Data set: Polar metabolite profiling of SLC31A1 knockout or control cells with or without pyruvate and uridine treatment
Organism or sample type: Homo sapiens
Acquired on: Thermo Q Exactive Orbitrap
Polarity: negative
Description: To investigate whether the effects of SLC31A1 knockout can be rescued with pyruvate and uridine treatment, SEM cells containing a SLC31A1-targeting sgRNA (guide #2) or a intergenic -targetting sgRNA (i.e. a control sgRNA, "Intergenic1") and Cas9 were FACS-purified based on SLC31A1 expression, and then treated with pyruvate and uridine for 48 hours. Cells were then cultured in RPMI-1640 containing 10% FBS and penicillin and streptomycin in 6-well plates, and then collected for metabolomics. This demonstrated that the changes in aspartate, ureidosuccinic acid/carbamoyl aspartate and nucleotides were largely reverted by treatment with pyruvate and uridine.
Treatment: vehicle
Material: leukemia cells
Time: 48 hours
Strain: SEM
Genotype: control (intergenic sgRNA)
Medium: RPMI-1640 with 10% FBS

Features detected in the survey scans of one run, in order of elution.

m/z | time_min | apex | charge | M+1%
80.965 | 0.51 | 5.0e5 | - | -
194.906 | 0.62 | 3.3e5 | - | -
116.929 | 0.65 | 3.9e5 | - | -
147.030 | 0.65 | 3.5e5 | - | -
272.883 | 0.72 | 9.6e4 | - | -
80.965 | 0.86 | 5.3e5 | - | -
865.510 | 1.45 | 1.4e5 | 1 | 51
747.522 | 1.48 | 3.3e5 | - | -
838.567 | 1.48 | 2.7e5 | - | -
332.174 | 1.48 | 1.7e5 | 1 | 10
819.524 | 1.48 | 1.3e5 | 1 | 55
867.524 | 1.48 | 9.4e4 | 1 | 58
773.539 | 1.48 | 8.5e4 | - | -
465.305 | 1.48 | 7.8e4 | 1 | 48
484.306 | 1.50 | 2.7e5 | - | -
788.551 | 1.50 | 1.1e6 | 1 | 47
654.305 | 1.50 | 8.3e5 | 1 | 33
883.541 | 1.50 | 6.0e5 | 1 | 46
834.533 | 1.50 | 4.1e5 | 1 | 67
339.201 | 1.50 | 3.9e5 | 1 | 27
836.552 | 1.50 | 3.7e5 | 1 | 51
786.535 | 1.50 | 3.1e5 | - | -
861.557 | 1.50 | 2.4e5 | 1 | 68
812.549 | 1.50 | 1.6e5 | 1 | 61
857.526 | 1.50 | 1.6e5 | - | -
112.988 | 1.50 | 1.4e5 | - | -
98.398 | 1.50 | 1.2e5 | - | -
909.556 | 1.50 | 9.2e4 | - | -
859.540 | 1.50 | 8.2e4 | - | -
297.154 | 1.53 | 6.0e5 | 1 | 27
135.030 | 1.53 | 5.6e5 | - | -
312.291 | 1.53 | 4.1e5 | - | -
810.535 | 1.53 | 3.1e5 | 1 | 48
760.519 | 1.53 | 2.6e5 | 1 | 59
863.570 | 1.53 | 1.8e5 | 1 | 44
393.770 | 1.53 | 1.7e5 | 2 | 43
265.148 | 1.53 | 1.5e5 | - | -
626.274 | 1.53 | 1.4e5 | - | -
328.287 | 1.53 | 1.3e5 | - | -
282.280 | 1.53 | 1.2e5 | - | -
913.585 | 1.53 | 1.2e5 | 1 | 47
311.169 | 1.54 | 1.2e6 | 1 | 17
281.249 | 1.54 | 7.4e5 | 1 | 24
337.013 | 1.54 | 1.6e5 | - | -
268.983 | 1.54 | 7.9e4 | - | -
454.969 | 1.55 | 1.3e6 | 1 | 19
364.988 | 1.55 | 1.3e6 | 1 | 17
265.029 | 1.55 | 9.8e5 | 1 | 9
766.546 | 1.55 | 8.7e5 | 1 | 43
275.979 | 1.55 | 7.2e5 | - | -
276.988 | 1.55 | 7.0e5 | - | -
750.551 | 1.55 | 5.9e5 | 1 | 37
260.993 | 1.55 | 5.6e5 | 1 | 16
284.260 | 1.55 | 5.2e5 | 1 | 19
764.530 | 1.55 | 5.1e5 | 1 | 48
748.534 | 1.55 | 3.4e5 | 1 | 55
485.992 | 1.55 | 2.7e5 | - | -
257.990 | 1.55 | 1.7e5 | - | -
775.555 | 1.55 | 1.7e5 | - | -
311.296 | 1.55 | 1.7e5 | - | -
422.771 | 1.55 | 1.6e5 | - | -
743.546 | 1.55 | 1.5e5 | - | -
894.591 | 1.55 | 1.5e5 | 1 | 88
225.010 | 1.55 | 1.5e5 | - | -
230.994 | 1.55 | 1.3e5 | - | -
154.995 | 1.55 | 1.2e5 | - | -
911.571 | 1.55 | 1.2e5 | 1 | 67
363.978 | 1.55 | 1.1e5 | - | -
434.309 | 1.55 | 1.1e5 | - | -
341.061 | 1.55 | 1.0e5 | - | -
774.547 | 1.55 | 9.7e4 | - | -
536.505 | 1.55 | 9.6e4 | - | -
289.980 | 1.55 | 9.5e4 | - | -
316.011 | 1.55 | 8.3e4 | - | -
279.233 | 1.55 | 7.7e4 | - | -
426.988 | 1.57 | 2.4e5 | - | -
336.013 | 1.57 | 2.3e5 | - | -
410.979 | 1.57 | 1.6e5 | - | -
506.979 | 1.57 | 1.4e5 | - | -
334.001 | 1.57 | 1.0e5 | - | -
289.024 | 1.57 | 8.9e4 | - | -
313.078 | 1.57 | 7.6e4 | - | -
248.080 | 1.57 | 7.7e5 | 2 | 24
180.013 | 1.57 | 7.3e5 | - | -
868.578 | 1.57 | 5.7e5 | 1 | 46
722.517 | 1.57 | 5.3e5 | 1 | 37
224.003 | 1.57 | 4.7e5 | - | -
842.563 | 1.57 | 4.3e5 | - | -
259.984 | 1.57 | 4.0e5 | - | -
391.025 | 1.57 | 3.9e5 | - | -
420.034 | 1.57 | 3.8e5 | 1 | 18
447.135 | 1.57 | 3.4e5 | - | -
269.249 | 1.57 | 2.9e5 | - | -
168.966 | 1.57 | 2.9e5 | - | -
305.019 | 1.57 | 2.8e5 | - | -
151.981 | 1.57 | 2.6e5 | - | -
179.017 | 1.57 | 2.4e5 | - | -
185.969 | 1.57 | 2.4e5 | - | -
241.217 | 1.57 | 2.3e5 | - | -
794.557 | 1.57 | 2.3e5 | - | -
94.114 | 1.57 | 2.1e5 | - | -
94.753 | 1.57 | 2.1e5 | - | -
105.751 | 1.57 | 2.0e5 | - | -
210.041 | 1.57 | 1.9e5 | - | -
872.606 | 1.57 | 1.8e5 | - | -
108.004 | 1.57 | 1.8e5 | - | -
383.000 | 1.57 | 1.7e5 | - | -
122.991 | 1.57 | 1.6e5 | - | -
423.226 | 1.57 | 1.6e5 | - | -
154.984 | 1.57 | 1.4e5 | - | -
135.986 | 1.57 | 1.3e5 | - | -
738.511 | 1.57 | 1.2e5 | - | -
253.217 | 1.57 | 1.2e5 | - | -
297.244 | 1.57 | 1.2e5 | - | -
304.066 | 1.57 | 1.2e5 | - | -
154.963 | 1.57 | 1.2e5 | - | -
269.212 | 1.57 | 1.1e5 | - | -
168.984 | 1.57 | 1.1e5 | - | -
828.579 | 1.57 | 8.6e4 | - | -
298.943 | 1.57 | 8.3e4 | - | -
106.996 | 1.57 | 8.3e4 | - | -
150.015 | 1.57 | 8.0e4 | - | -
347.035 | 1.59 | 1.5e6 | 1 | 16
336.328 | 1.59 | 3.7e5 | - | -
350.014 | 1.59 | 2.5e5 | - | -
290.990 | 1.59 | 1.6e5 | - | -
408.981 | 1.60 | 7.6e5 | 1 | 22
227.202 | 1.60 | 4.6e5 | - | -
212.002 | 1.60 | 3.6e5 | - | -
819.563 | 1.60 | 3.1e5 | - | -
798.254 | 1.60 | 3.0e5 | - | -
844.578 | 1.60 | 2.9e5 | 1 | 51
892.577 | 1.60 | 1.8e5 | - | -
277.991 | 1.60 | 1.4e5 | - | -
388.061 | 1.60 | 1.3e5 | - | -
352.981 | 1.60 | 1.2e5 | - | -
896.607 | 1.60 | 1.2e5 | - | -
239.129 | 1.60 | 1.1e5 | - | -
182.028 | 1.60 | 1.0e5 | - | -
313.294 | 1.60 | 7.7e4 | - | -
271.228 | 1.60 | 7.1e4 | - | -
456.973 | 1.62 | 2.5e5 | - | -
318.999 | 1.62 | 1.1e5 | - | -
293.176 | 1.62 | 1.4e6 | 1 | 23
846.594 | 1.62 | 9.3e5 | 1 | 59
843.566 | 1.62 | 1.6e5 | - | -
274.003 | 1.64 | 1.6e5 | - | -
820.576 | 1.65 | 1.5e6 | - | -
792.544 | 1.65 | 8.7e5 | 1 | 43
309.171 | 1.65 | 7.5e5 | 1 | 19
870.593 | 1.65 | 6.0e5 | 1 | 45
818.560 | 1.65 | 5.3e5 | - | -
199.171 | 1.65 | 2.9e5 | - | -
742.543 | 1.65 | 2.8e5 | - | -
528.273 | 1.65 | 2.6e5 | 1 | 29
205.160 | 1.65 | 2.0e5 | - | -
866.562 | 1.65 | 1.6e5 | - | -
269.139 | 1.65 | 1.5e5 | - | -
223.029 | 1.65 | 1.5e5 | - | -
698.562 | 1.65 | 1.4e5 | - | -
239.060 | 1.65 | 1.3e5 | - | -
213.186 | 1.65 | 1.2e5 | - | -
233.155 | 1.65 | 1.2e5 | - | -
111.020 | 1.65 | 1.1e5 | - | -
337.331 | 1.65 | 8.9e4 | - | -
223.134 | 1.65 | 8.6e4 | - | -
75.009 | 1.67 | 4.8e5 | - | -
185.155 | 1.67 | 1.3e5 | - | -
806.559 | 1.67 | 1.0e5 | - | -
760.520 | 1.67 | 8.7e4 | - | -
146.025 | 1.67 | 8.2e4 | - | -
821.579 | 1.70 | 7.2e5 | - | -
873.611 | 1.70 | 8.8e4 | - | -
134.047 | 1.70 | 7.9e4 | - | -
763.567 | 1.72 | 5.3e5 | - | -
860.615 | 1.72 | 1.4e5 | - | -
154.996 | 1.72 | 8.7e4 | - | -
131.035 | 1.72 | 8.3e4 | - | -
822.582 | 1.75 | 2.5e5 | - | -
778.568 | 1.75 | 9.6e4 | - | -
116.035 | 1.75 | 8.7e4 | - | -
140.018 | 1.75 | 8.0e4 | - | -
838.566 | 1.75 | 7.9e4 | - | -
498.289 | 1.77 | 1.2e5 | - | -
108.003 | 1.77 | 1.1e5 | - | -
480.309 | 1.77 | 1.0e5 | - | -
834.590 | 1.77 | 8.3e4 | - | -
761.551 | 1.77 | 8.0e4 | - | -
257.982 | 1.77 | 7.9e4 | - | -
228.023 | 1.80 | 1.6e5 | - | -
154.996 | 1.80 | 9.1e4 | - | -
426.989 | 1.81 | 1.6e5 | - | -
383.008 | 1.81 | 9.8e4 | - | -
379.032 | 1.82 | 3.0e5 | - | -
850.008 | 1.82 | 1.9e5 | 1 | 38
584.359 | 1.82 | 1.5e5 | 1 | 33
226.030 | 1.82 | 1.3e5 | - | -
258.008 | 1.82 | 1.3e5 | - | -
153.992 | 1.82 | 1.2e5 | - | -
556.328 | 1.82 | 1.0e5 | 1 | 37
